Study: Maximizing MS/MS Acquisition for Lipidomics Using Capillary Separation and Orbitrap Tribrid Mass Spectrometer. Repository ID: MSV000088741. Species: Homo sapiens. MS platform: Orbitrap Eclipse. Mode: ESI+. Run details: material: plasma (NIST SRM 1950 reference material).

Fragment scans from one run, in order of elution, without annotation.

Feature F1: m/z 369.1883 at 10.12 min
mz,intensity
73.0467,73
91.0572,66
123.0413,38
149.0446,999
167.0553,609
205.0589,23
225.0433,45
226.1802,21
281.0514,139
299.0623,303
327.0786,70

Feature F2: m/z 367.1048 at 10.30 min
mz,intensity
59.0491,102
76.0932,39
84.9596,75
101.0235,50
202.0417,42
203.0637,999
226.0384,151
234.0497,41
243.7209,53
244.0499,227

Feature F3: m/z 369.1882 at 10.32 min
mz,intensity
73.0466,62
91.0572,54
149.0447,999
167.0553,607
225.0435,41
281.0515,191
283.0313,26
299.0623,371
327.0790,84

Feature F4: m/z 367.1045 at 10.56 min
mz,intensity
72.0437,54
84.9595,60
203.0425,76
203.0632,999
226.0381,229
244.0484,232
248.8143,44

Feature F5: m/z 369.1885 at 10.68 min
mz,intensity
73.0466,74
91.0572,55
149.0447,999
167.0554,593
225.0429,34
281.0518,142
283.0294,23
299.0627,324
327.0784,55

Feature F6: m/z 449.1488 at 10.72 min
mz,intensity
73.9159,191
79.9465,173
98.9838,734
123.1169,247
151.0251,171
217.1494,199
337.0224,695
338.0249,608
393.0799,280
394.0884,999

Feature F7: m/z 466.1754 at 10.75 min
mz,intensity
79.0339,37
337.0226,258
393.0855,999
410.3127,35
449.1458,94

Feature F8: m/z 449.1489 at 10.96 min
mz,intensity
98.9836,272
179.1093,149
337.0241,335
338.0269,530
393.0895,227
394.0894,999

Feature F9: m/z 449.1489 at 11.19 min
mz,intensity
70.9276,182
98.9838,257
120.8402,162
133.0643,182
134.0670,211
208.9515,171
210.9475,208
337.0222,667
338.0263,563
393.0865,312
394.0894,999
399.3170,212

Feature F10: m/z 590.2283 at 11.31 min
mz,intensity
88.0754,182
119.0854,73
142.0858,999
508.1506,53

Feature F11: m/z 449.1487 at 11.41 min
mz,intensity
83.0489,130
98.9834,170
100.8933,99
115.0432,108
123.0693,117
133.0641,142
134.0670,145
208.9516,132
337.0227,527
338.0268,883
338.2422,131
393.0816,149
394.0891,999

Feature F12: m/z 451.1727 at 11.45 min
mz,intensity
84.0805,63
339.0278,105
395.0934,85
451.1734,999

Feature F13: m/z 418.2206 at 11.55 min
mz,intensity
119.0853,999
120.0886,936
121.0920,278
122.0954,38

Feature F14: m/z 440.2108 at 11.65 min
mz,intensity
99.8805,35
119.0850,999

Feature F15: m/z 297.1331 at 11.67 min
mz,intensity
47.4581,115
48.4149,148
48.4177,115
54.2292,34
61.5414,33
71.2847,34
73.4664,30
105.6221,30
109.4859,31
133.0642,816
134.0676,999
143.5103,31
181.5807,131
227.0371,31

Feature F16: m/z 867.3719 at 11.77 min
mz,intensity
75.9819,54
153.0310,56
437.1928,806
453.1681,999

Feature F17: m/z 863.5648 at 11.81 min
mz,intensity
115.6391,56
131.3642,55
135.0190,59
150.2422,93
150.2631,242
150.2737,109
175.8418,65
181.5795,227
244.7071,60
437.1934,999

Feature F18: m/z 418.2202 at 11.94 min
mz,intensity
119.0851,999
120.0884,911
121.0918,246
122.0953,41
135.0801,22

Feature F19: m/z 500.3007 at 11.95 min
mz,intensity
74.0963,67
86.0960,999
119.0857,62
233.9035,51

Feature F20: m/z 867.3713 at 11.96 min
mz,intensity
177.8816,48
257.7411,40
437.1939,999
453.1694,895
493.9870,40
751.8468,46

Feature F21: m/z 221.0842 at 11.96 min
mz,intensity
45.0333,28
57.0697,48
67.0543,22
69.0696,27
73.0465,239
74.0503,25
75.0433,54
91.0570,189
93.0537,41
109.1008,24
121.1007,29
149.0229,999
177.0540,35
207.0327,48
209.0111,149
210.9883,24

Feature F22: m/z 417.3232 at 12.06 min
mz,intensity
119.0853,999
120.0885,625
121.0919,163

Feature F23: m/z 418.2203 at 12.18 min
mz,intensity
119.0851,999
120.0884,917
121.0918,266
122.0952,33
135.0801,22
136.0831,25

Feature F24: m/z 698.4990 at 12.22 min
mz,intensity
73.0467,62
89.9896,45
119.0851,62
120.1012,47
149.0449,205
162.0037,49
167.0554,167
221.0844,415
225.0425,491
227.0197,57
239.0948,534
281.0511,161
284.2950,999
295.1038,279
299.0619,324
313.1140,87
369.1217,165

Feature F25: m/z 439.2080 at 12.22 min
mz,intensity
62.0084,36
89.0591,49
119.0851,999
133.0848,39
226.8530,37
239.1494,40
325.1930,36

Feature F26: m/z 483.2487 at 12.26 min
mz,intensity
58.7996,52
69.0446,999
71.1955,56
119.0852,173
181.5706,293
181.5900,103
225.3175,59
231.4032,57
245.0103,57

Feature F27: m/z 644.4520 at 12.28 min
mz,intensity
73.9187,38
130.8504,47
230.2475,999
304.1589,45
307.1028,41

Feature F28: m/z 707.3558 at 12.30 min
mz,intensity
68.9725,45
69.9490,49
84.8851,50
112.1410,51
120.9174,52
437.1945,999
573.2937,56
689.7278,65

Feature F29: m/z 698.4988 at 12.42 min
mz,intensity
73.0467,58
77.0435,41
96.0785,40
144.9550,39
149.0443,172
158.1137,42
167.0551,165
200.7746,42
221.0843,360
225.0427,339
227.0214,74
236.1207,43
239.0946,407
281.0513,105
284.2946,999
295.1030,262
299.0616,234
369.1214,120
370.8860,40
534.5671,42

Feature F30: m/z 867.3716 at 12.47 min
mz,intensity
169.2020,46
182.0432,54
185.9260,43
437.1932,999
453.1745,670
